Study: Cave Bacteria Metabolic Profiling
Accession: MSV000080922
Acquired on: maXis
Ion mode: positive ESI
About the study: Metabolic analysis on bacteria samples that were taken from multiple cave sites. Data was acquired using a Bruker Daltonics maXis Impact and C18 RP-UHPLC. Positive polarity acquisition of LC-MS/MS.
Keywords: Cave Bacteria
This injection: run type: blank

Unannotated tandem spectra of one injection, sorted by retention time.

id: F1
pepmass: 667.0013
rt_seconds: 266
peak_mz: [189.008, 196.150, 284.874, 290.043, 339.215, 402.107, 419.498, 475.214, 491.758, 497.885, 527.728, 540.002, 567.697, 599.599, 602.027, 622.029, 623.030, 624.504]
I: [10, 8, 8, 8, 10, 8, 8, 8, 9, 8, 8, 11, 9, 10, 9, 100, 19, 13]

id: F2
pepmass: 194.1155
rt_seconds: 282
peak_mz: [107.050, 108.932, 109.922, 123.982, 132.069, 134.931, 135.044, 135.091, 136.034, 136.093, 137.968, 138.069, 140.019, 141.997, 146.105, 149.105, 153.136, 157.002]
I: [30, 12, 11, 12, 12, 12, 100, 12, 12, 12, 11, 12, 11, 12, 12, 29, 18, 12]

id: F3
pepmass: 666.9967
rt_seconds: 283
peak_mz: [115.051, 115.092, 256.933, 268.939, 326.983, 381.717, 386.747, 392.833, 393.963, 400.211, 413.243, 437.976, 477.991, 540.008, 596.832, 602.029, 622.024, 623.030]
I: [9, 6, 7, 7, 7, 7, 7, 6, 10, 7, 7, 7, 17, 10, 7, 14, 100, 20]

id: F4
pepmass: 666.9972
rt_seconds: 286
peak_mz: [122.069, 250.918, 270.918, 339.984, 341.231, 393.015, 395.098, 437.968, 473.214, 495.143, 540.006, 554.728, 554.878, 582.022, 621.926, 622.028, 623.030, 633.848]
I: [5, 5, 5, 6, 9, 6, 6, 7, 5, 5, 13, 5, 6, 5, 6, 100, 22, 5]

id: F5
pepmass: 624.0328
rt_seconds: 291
peak_mz: [477.988, 540.005, 622.029]
I: [5, 11, 100]

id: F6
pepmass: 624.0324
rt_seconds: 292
peak_mz: [477.987, 540.004, 622.029]
I: [5, 11, 100]

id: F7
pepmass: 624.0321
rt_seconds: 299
peak_mz: [477.988, 540.005, 622.029]
I: [5, 12, 100]

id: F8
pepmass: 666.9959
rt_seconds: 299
peak_mz: [229.151, 294.273, 356.951, 391.023, 392.192, 415.975, 430.026, 455.997, 474.092, 477.997, 518.003, 518.111, 540.009, 558.005, 602.022, 622.027, 623.026, 649.974]
I: [4, 5, 4, 5, 4, 6, 4, 7, 5, 5, 4, 4, 18, 4, 7, 100, 16, 4]

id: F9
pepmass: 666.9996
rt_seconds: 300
peak_mz: [110.068, 331.943, 356.955, 358.214, 393.969, 420.956, 467.102, 540.008, 540.116, 540.991, 558.014, 602.019, 611.917, 622.026, 622.105, 623.029, 624.031, 636.996]
I: [5, 5, 6, 6, 6, 5, 6, 12, 5, 6, 8, 6, 5, 100, 7, 25, 12, 6]

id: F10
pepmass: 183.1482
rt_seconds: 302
peak_mz: [97.969, 98.962, 113.964, 115.058, 116.974, 117.950, 118.940, 123.044, 125.072, 126.971, 128.938, 140.954, 141.958, 159.970, 160.919, 162.971, 168.065, 170.900]
I: [100, 12, 8, 8, 11, 10, 15, 9, 8, 8, 25, 10, 8, 16, 8, 8, 8, 8]

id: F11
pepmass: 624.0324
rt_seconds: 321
peak_mz: [477.988, 540.005, 622.028]
I: [5, 12, 100]

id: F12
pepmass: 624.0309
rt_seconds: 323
peak_mz: [477.987, 540.005, 558.016, 622.029]
I: [5, 11, 4, 100]

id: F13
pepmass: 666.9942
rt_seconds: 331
peak_mz: [194.084, 211.070, 230.924, 244.089, 267.936, 299.844, 317.067, 339.186, 353.064, 353.981, 406.683, 425.733, 449.238, 540.001, 614.925, 622.027, 623.030, 624.031]
I: [11, 10, 10, 10, 9, 12, 9, 11, 12, 9, 10, 9, 12, 13, 10, 100, 28, 12]

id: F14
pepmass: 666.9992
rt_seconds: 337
peak_mz: [115.084, 120.083, 129.128, 131.053, 214.141, 221.135, 248.983, 341.231, 352.381, 407.698, 452.260, 533.388, 537.758, 540.018, 545.405, 588.153, 622.023, 623.024]
I: [10, 10, 11, 12, 12, 10, 10, 13, 12, 10, 11, 12, 10, 19, 11, 10, 100, 20]

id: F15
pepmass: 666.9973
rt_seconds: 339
peak_mz: [115.034, 121.048, 130.049, 159.089, 226.155, 233.113, 248.977, 251.189, 300.174, 306.106, 347.947, 381.185, 386.227, 514.697, 540.011, 603.030, 620.572, 622.028]
I: [16, 14, 13, 16, 16, 13, 14, 15, 18, 16, 13, 14, 16, 13, 24, 17, 20, 100]

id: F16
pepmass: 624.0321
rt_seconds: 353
peak_mz: [477.988, 540.005, 558.015, 622.030]
I: [4, 12, 4, 100]

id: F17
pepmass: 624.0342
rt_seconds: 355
peak_mz: [540.004, 622.029]
I: [13, 100]

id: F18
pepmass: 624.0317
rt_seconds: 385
peak_mz: [477.988, 540.004, 558.015, 622.029]
I: [5, 12, 5, 100]

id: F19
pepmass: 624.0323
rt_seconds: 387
peak_mz: [477.987, 540.005, 558.015, 622.029]
I: [5, 13, 5, 100]

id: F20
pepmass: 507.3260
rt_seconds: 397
peak_mz: [126.050, 137.043, 138.102, 138.120, 199.165, 211.100, 211.144, 217.078, 225.161, 270.264, 274.164, 283.119, 314.217, 320.228, 324.232, 369.166, 407.165, 507.331]
I: [9, 10, 10, 9, 9, 10, 17, 9, 9, 10, 9, 9, 9, 11, 11, 10, 10, 100]

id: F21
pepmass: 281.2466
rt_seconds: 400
peak_mz: [105.082, 107.098, 107.117, 108.088, 121.025, 135.115, 139.113, 141.068, 149.022, 149.130, 150.026, 183.079, 197.097, 199.115, 211.104, 227.137, 235.169, 237.088]
I: [11, 12, 10, 9, 19, 16, 11, 10, 100, 23, 22, 10, 9, 9, 9, 11, 9, 10]

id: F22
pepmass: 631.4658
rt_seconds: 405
peak_mz: [119.086, 168.090, 261.005, 295.170, 301.142, 303.832, 321.237, 325.207, 326.246, 327.227, 327.806, 328.230, 329.245, 335.256, 351.251, 355.181, 359.253, 509.138]
I: [8, 9, 8, 8, 9, 8, 9, 14, 8, 100, 8, 22, 14, 8, 11, 11, 9, 9]

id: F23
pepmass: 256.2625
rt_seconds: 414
peak_mz: [109.099, 115.968, 116.108, 121.105, 130.124, 131.048, 155.165, 170.102, 172.168, 173.132, 186.185, 200.199, 215.146, 230.094, 230.900, 254.194, 254.264, 256.263]
I: [8, 8, 7, 7, 7, 7, 8, 7, 12, 7, 7, 8, 7, 7, 7, 8, 8, 100]

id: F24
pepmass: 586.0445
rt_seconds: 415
peak_mz: [140.094, 149.129, 233.119, 277.216, 285.219, 289.002, 290.921, 301.139, 302.155, 310.928, 327.223, 352.030, 393.958, 413.966, 475.995, 558.013, 559.017, 586.044]
I: [10, 11, 13, 13, 11, 12, 13, 28, 11, 10, 13, 11, 12, 12, 29, 100, 13, 47]

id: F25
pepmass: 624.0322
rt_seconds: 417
peak_mz: [477.988, 540.004, 622.029]
I: [4, 11, 100]

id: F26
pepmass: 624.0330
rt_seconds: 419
peak_mz: [477.988, 540.004, 558.014, 622.029]
I: [5, 13, 4, 100]

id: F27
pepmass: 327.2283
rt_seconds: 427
peak_mz: [122.104, 138.127, 147.116, 151.143, 153.153, 157.104, 165.109, 181.161, 193.199, 197.002, 201.119, 203.094, 284.210, 285.159, 285.212, 325.217, 325.256, 327.226]
I: [14, 10, 11, 10, 12, 10, 12, 16, 11, 12, 12, 11, 9, 10, 10, 32, 10, 100]

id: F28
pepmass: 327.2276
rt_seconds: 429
peak_mz: [123.117, 131.083, 135.119, 148.089, 152.998, 172.900, 175.144, 200.100, 201.165, 206.197, 207.117, 212.858, 258.884, 279.156, 307.244, 313.115, 325.210, 327.227]
I: [10, 10, 11, 12, 12, 8, 9, 10, 13, 8, 9, 11, 9, 9, 11, 10, 17, 100]

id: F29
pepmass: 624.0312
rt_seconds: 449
peak_mz: [475.991, 477.988, 540.005, 558.015, 622.029]
I: [4, 6, 14, 5, 100]

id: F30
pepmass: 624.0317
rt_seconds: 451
peak_mz: [393.969, 477.989, 540.005, 558.015, 622.029]
I: [4, 6, 14, 5, 100]

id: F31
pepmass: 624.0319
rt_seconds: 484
peak_mz: [477.988, 540.005, 622.029]
I: [5, 10, 100]

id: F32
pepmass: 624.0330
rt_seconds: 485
peak_mz: [477.988, 540.005, 558.014, 622.029]
I: [4, 10, 5, 100]

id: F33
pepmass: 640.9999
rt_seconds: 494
peak_mz: [185.860, 204.107, 221.129, 272.192, 293.813, 329.197, 335.159, 341.173, 407.883, 435.787, 439.997, 497.034, 557.715, 569.280, 582.018, 599.132, 602.019, 637.981]
I: [14, 14, 15, 14, 19, 18, 15, 15, 16, 18, 15, 15, 15, 14, 22, 14, 100, 15]

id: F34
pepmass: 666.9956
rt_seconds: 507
peak_mz: [132.099, 175.102, 186.093, 188.929, 212.142, 227.098, 235.148, 313.199, 371.970, 426.127, 440.388, 458.184, 491.704, 520.009, 540.003, 602.025, 622.026, 623.029]
I: [6, 8, 10, 8, 6, 7, 7, 7, 7, 8, 6, 7, 7, 12, 17, 18, 100, 20]

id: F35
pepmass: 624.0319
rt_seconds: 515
peak_mz: [477.987, 540.004, 622.029]
I: [5, 11, 100]

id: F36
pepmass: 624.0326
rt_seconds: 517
peak_mz: [477.988, 540.005, 558.015, 622.029]
I: [5, 10, 5, 100]

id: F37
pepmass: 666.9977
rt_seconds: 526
peak_mz: [136.074, 299.163, 333.819, 335.200, 352.038, 352.933, 415.238, 435.870, 441.783, 449.158, 493.817, 516.457, 526.598, 540.011, 558.017, 622.025, 623.029, 624.041]
I: [5, 6, 6, 6, 5, 6, 6, 5, 5, 6, 6, 6, 5, 15, 6, 100, 16, 7]

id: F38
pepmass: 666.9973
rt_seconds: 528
peak_mz: [281.132, 335.022, 339.219, 343.202, 381.100, 427.236, 508.954, 524.488, 540.002, 551.293, 558.008, 560.262, 602.027, 620.473, 622.025, 623.031, 624.030, 636.950]
I: [5, 5, 5, 5, 5, 5, 5, 5, 9, 5, 6, 5, 11, 5, 100, 19, 5, 5]

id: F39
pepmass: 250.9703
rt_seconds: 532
peak_mz: [113.965, 115.958, 117.958, 119.081, 132.104, 133.968, 140.968, 147.917, 156.997, 164.997, 168.916, 181.129, 185.928, 201.861, 209.144, 209.936, 248.867, 249.074]
I: [9, 100, 10, 11, 10, 20, 9, 9, 13, 9, 8, 9, 9, 9, 8, 10, 8, 9]

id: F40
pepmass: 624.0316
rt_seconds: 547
peak_mz: [477.988, 540.004, 622.029]
I: [5, 12, 100]

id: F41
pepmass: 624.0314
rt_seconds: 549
peak_mz: [477.987, 540.004, 622.029]
I: [4, 11, 100]

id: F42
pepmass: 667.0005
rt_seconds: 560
peak_mz: [154.050, 191.958, 217.118, 260.094, 278.927, 326.171, 393.997, 434.846, 460.165, 477.990, 518.006, 538.031, 540.009, 558.007, 567.962, 621.603, 622.028, 623.031]
I: [6, 5, 6, 6, 6, 6, 5, 5, 6, 5, 6, 6, 12, 13, 6, 6, 100, 22]

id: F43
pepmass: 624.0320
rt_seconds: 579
peak_mz: [477.988, 540.005, 622.029]
I: [5, 11, 100]

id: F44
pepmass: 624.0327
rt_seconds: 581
peak_mz: [477.988, 540.005, 622.029]
I: [5, 13, 100]

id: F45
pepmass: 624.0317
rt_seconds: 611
peak_mz: [477.988, 540.005, 558.016, 622.029]
I: [5, 11, 4, 100]

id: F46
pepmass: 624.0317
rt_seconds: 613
peak_mz: [477.987, 540.005, 622.029]
I: [5, 12, 100]

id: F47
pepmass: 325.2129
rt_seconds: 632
peak_mz: [91.056, 119.086, 128.060, 137.099, 148.087, 149.022, 162.130, 202.167, 209.130, 211.144, 247.224, 254.176, 285.279, 287.234, 293.122, 306.242, 323.190, 325.213]
I: [8, 9, 8, 9, 11, 8, 9, 8, 12, 8, 8, 11, 11, 8, 8, 9, 8, 100]

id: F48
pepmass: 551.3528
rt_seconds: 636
peak_mz: [160.091, 168.038, 186.086, 199.087, 246.125, 247.298, 250.167, 265.129, 277.213, 293.217, 295.183, 321.241, 323.222, 327.235, 479.309, 494.012, 520.173, 551.353]
I: [11, 11, 10, 9, 11, 12, 11, 10, 13, 10, 10, 10, 29, 21, 10, 11, 9, 100]

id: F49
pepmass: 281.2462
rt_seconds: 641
peak_mz: [93.074, 97.064, 109.059, 121.028, 123.121, 133.103, 134.098, 135.114, 139.110, 146.095, 149.023, 149.135, 150.024, 203.078, 209.124, 212.113, 213.127, 245.234]
I: [7, 7, 8, 10, 10, 15, 10, 10, 13, 8, 100, 8, 28, 7, 8, 7, 17, 8]

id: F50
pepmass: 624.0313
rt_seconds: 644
peak_mz: [477.987, 540.004, 622.029]
I: [4, 12, 100]

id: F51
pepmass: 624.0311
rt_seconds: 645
peak_mz: [477.988, 540.004, 622.028]
I: [5, 12, 100]

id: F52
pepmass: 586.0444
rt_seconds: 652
peak_mz: [103.986, 118.090, 136.070, 162.963, 210.930, 270.009, 287.837, 316.946, 357.075, 393.964, 396.941, 434.241, 458.001, 475.995, 537.998, 558.014, 559.013, 586.043]
I: [12, 9, 11, 9, 11, 10, 9, 12, 10, 9, 10, 9, 11, 11, 12, 100, 22, 15]

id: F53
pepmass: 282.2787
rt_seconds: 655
peak_mz: [105.068, 121.104, 131.084, 133.102, 145.097, 147.110, 149.018, 157.101, 159.077, 183.114, 185.132, 187.111, 199.110, 211.150, 215.146, 229.157, 242.161, 243.170]
I: [64, 80, 98, 70, 65, 64, 69, 65, 98, 76, 69, 69, 96, 64, 69, 73, 100, 78]

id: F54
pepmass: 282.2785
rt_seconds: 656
peak_mz: [93.069, 109.099, 114.087, 121.101, 131.083, 134.095, 135.118, 147.077, 149.019, 150.029, 159.080, 163.148, 168.088, 201.126, 215.141, 243.178, 247.238, 282.274]
I: [77, 84, 55, 93, 87, 100, 83, 83, 73, 58, 63, 97, 52, 51, 55, 55, 57, 74]

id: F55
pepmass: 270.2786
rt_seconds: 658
peak_mz: [105.069, 111.079, 123.079, 129.070, 135.079, 137.094, 145.098, 149.095, 171.074, 173.131, 175.109, 177.162, 188.118, 189.126, 201.163, 255.204, 258.199, 270.277]
I: [39, 42, 37, 71, 86, 35, 56, 37, 40, 52, 42, 37, 100, 39, 43, 43, 57, 69]

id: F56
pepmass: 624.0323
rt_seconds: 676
peak_mz: [477.989, 540.005, 558.015, 622.029]
I: [6, 11, 4, 100]

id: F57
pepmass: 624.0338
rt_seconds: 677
peak_mz: [477.989, 540.005, 558.015, 622.029]
I: [6, 13, 5, 100]

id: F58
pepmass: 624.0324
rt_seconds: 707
peak_mz: [477.988, 540.005, 558.015, 622.029]
I: [5, 12, 4, 100]

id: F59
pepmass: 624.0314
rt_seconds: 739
peak_mz: [477.987, 540.004, 622.029]
I: [4, 10, 100]

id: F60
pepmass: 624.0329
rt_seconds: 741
peak_mz: [477.988, 540.004, 558.015, 622.028]
I: [5, 12, 4, 100]
